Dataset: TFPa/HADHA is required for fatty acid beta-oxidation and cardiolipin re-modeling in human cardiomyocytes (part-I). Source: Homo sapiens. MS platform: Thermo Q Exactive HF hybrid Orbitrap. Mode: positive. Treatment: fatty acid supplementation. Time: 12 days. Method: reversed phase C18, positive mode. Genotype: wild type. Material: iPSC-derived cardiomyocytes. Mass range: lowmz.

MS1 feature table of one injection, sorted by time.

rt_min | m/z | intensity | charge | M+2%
0.95 | 533.2059 | 6.1e5 | 1 | -
0.95 | 344.2582 | 6.0e5 | 1 | -
0.95 | 555.2614 | 3.5e5 | - | -
0.95 | 196.1589 | 1.8e5 | - | -
0.96 | 796.4907 | 3.2e5 | 1 | -
0.96 | 214.1457 | 1.7e5 | - | -
0.96 | 196.1797 | 1.7e5 | - | -
0.96 | 385.3785 | 1.7e5 | - | -
0.97 | 343.3317 | 2.2e6 | 1 | -
0.97 | 320.2558 | 9.9e5 | 1 | -
0.97 | 294.2063 | 3.2e5 | - | -
0.97 | 200.2007 | 3.1e5 | - | -
0.97 | 342.3105 | 3.1e5 | 1 | -
0.97 | 263.2367 | 1.8e5 | - | -
0.98 | 416.3367 | 1.3e6 | 1 | 2
0.99 | 412.3206 | 4.0e5 | 1 | -
1.00 | 422.3262 | 1.6e6 | 1 | 5
1.00 | 422.3738 | 1.0e6 | 1 | -
1.02 | 544.3397 | 5.1e5 | 1 | 5
1.02 | 198.1766 | 2.5e5 | - | -
1.02 | 196.1611 | 1.8e5 | - | -
1.02 | 196.1795 | 1.6e5 | - | -
1.03 | 340.2955 | 1.9e5 | 1 | -
1.04 | 341.3160 | 1.1e6 | 1 | -
1.04 | 520.3393 | 5.7e5 | 1 | -
1.04 | 383.3629 | 2.1e5 | 1 | -
1.04 | 296.2582 | 1.9e6 | 1 | 2
1.04 | 318.2401 | 4.8e5 | 1 | -
1.04 | 502.2925 | 3.1e5 | 1 | -
1.05 | 131.1623 | 5.3e5 | 1 | -
1.08 | 318.3001 | 5.6e5 | 1 | -
1.08 | 313.1431 | 6.0e5 | - | -
1.08 | 358.2010 | 5.6e5 | 1 | -
1.09 | 200.0736 | 3.4e5 | - | -
1.09 | 335.1252 | 2.1e5 | - | -
1.11 | 371.2487 | 4.7e5 | - | -
1.11 | 307.2167 | 4.4e5 | 1 | -
1.12 | 442.3523 | 9.1e5 | 1 | -
1.12 | 184.0994 | 7.1e5 | 1 | -
1.12 | 185.1073 | 3.1e5 | - | -
1.12 | 520.3393 | 3.0e5 | 1 | -
1.13 | 466.2926 | 1.1e6 | 1 | -
1.13 | 488.2744 | 2.7e5 | 1 | -
1.13 | 538.4572 | 1.9e5 | 1 | -
1.13 | 316.3207 | 1.7e5 | - | -
1.14 | 332.3310 | 2.7e5 | - | -
1.15 | 284.2946 | 7.0e5 | 1 | -
1.16 | 214.0990 | 5.6e5 | - | -
1.16 | 572.3346 | 2.4e5 | 1 | -
1.16 | 398.3051 | 2.2e5 | 1 | -
1.16 | 298.3468 | 2.0e5 | - | -
1.17 | 399.2504 | 2.7e5 | - | -
1.18 | 322.2715 | 1.3e6 | 1 | -
1.18 | 282.2790 | 1.2e6 | 1 | -
1.18 | 187.0615 | 4.9e5 | - | -
1.18 | 131.1627 | 4.5e5 | - | -
1.18 | 386.3262 | 3.6e5 | 1 | -
1.18 | 164.9299 | 1.8e5 | - | -
1.19 | 298.2740 | 9.5e5 | - | -
1.19 | 343.3317 | 5.7e5 | 1 | -
1.19 | 373.3058 | 4.0e5 | 1 | -
1.19 | 530.2877 | 3.9e5 | 1 | -
1.19 | 320.2557 | 2.8e5 | - | -
1.20 | 292.2844 | 4.7e5 | 1 | -
1.20 | 269.2086 | 2.3e5 | - | -
1.21 | 247.2267 | 1.3e6 | 1 | -
1.21 | 264.2531 | 5.9e5 | - | -
1.21 | 340.1842 | 2.1e5 | - | -
1.23 | 488.2745 | 1.9e6 | 1 | 4
1.23 | 510.2565 | 1.0e6 | 1 | -
1.23 | 156.1131 | 8.2e5 | - | -
1.23 | 188.0547 | 3.1e5 | - | -
1.23 | 568.2151 | 2.7e5 | 1 | 37
1.23 | 538.2717 | 2.5e5 | - | -
1.23 | 496.3394 | 1.2e6 | 1 | 6
1.25 | 332.3310 | 7.4e5 | 1 | -
1.26 | 298.2739 | 1.5e6 | 1 | -
1.26 | 343.3318 | 1.1e6 | 1 | -
1.27 | 373.3055 | 2.3e5 | - | -
1.27 | 172.1331 | 1.9e5 | - | -
1.29 | 474.3576 | 1.9e5 | 1 | -
1.31 | 280.2633 | 1.0e6 | 1 | -
1.31 | 320.2557 | 5.6e5 | 1 | -
1.32 | 327.1523 | 4.2e5 | 1 | -
1.33 | 478.3214 | 2.0e6 | 1 | 6
1.33 | 324.2870 | 2.0e5 | - | -
1.34 | 302.3051 | 6.2e5 | 1 | -
1.35 | 518.3214 | 1.3e6 | 1 | 4
1.35 | 576.2801 | 1.9e5 | 1 | 32
1.35 | 124.0824 | 1.8e5 | - | -
1.38 | 522.3552 | 1.3e6 | 1 | 7
1.39 | 330.3365 | 2.5e5 | 1 | -
1.40 | 198.1766 | 1.9e5 | - | -
1.41 | 450.3576 | 1.3e6 | 1 | -
1.41 | 144.1746 | 1.7e5 | - | -
1.45 | 214.1052 | 2.3e5 | - | -
1.46 | 422.3242 | 1.7e5 | - | -
1.46 | 164.9299 | 2.1e5 | - | -
1.47 | 135.0837 | 1.7e5 | - | -
1.48 | 374.3011 | 5.5e5 | 1 | -
